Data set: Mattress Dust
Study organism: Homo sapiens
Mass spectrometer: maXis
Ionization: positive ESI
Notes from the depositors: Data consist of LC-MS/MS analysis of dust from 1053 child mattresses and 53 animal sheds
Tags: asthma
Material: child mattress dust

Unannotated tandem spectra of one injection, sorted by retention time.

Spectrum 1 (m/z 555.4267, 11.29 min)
{172.135, 1}; {553.383, 3}; {553.884, 2}; {555.422, 100}

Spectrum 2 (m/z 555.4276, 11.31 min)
{171.137, 1}; {553.399, 1}; {553.881, 1}; {555.423, 100}

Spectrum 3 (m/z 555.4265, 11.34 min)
{172.147, 2}; {553.380, 5}; {553.877, 2}; {555.422, 100}

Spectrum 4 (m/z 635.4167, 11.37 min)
{231.191, 5}; {457.344, 7}; {515.389, 100}; {516.395, 30}; {517.392, 6}; {633.471, 8}; {635.408, 38}

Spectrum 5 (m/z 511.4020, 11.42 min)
{511.398, 100}

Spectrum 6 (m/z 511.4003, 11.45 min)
{142.934, 1}; {509.356, 3}; {509.856, 2}; {511.398, 100}

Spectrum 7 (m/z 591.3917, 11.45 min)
{471.366, 100}; {472.372, 24}; {473.371, 4}; {591.388, 19}

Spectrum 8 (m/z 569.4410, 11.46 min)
{567.417, 4}; {569.437, 100}

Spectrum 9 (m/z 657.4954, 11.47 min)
{171.138, 2}; {172.142, 3}; {655.440, 2}; {657.491, 100}

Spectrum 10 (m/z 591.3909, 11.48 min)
{471.366, 100}; {472.369, 36}; {473.376, 6}; {591.389, 24}

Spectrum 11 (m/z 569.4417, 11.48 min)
{165.052, 5}; {569.440, 100}

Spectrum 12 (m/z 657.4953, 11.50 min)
{171.138, 3}; {172.140, 2}; {173.152, 2}; {657.491, 100}
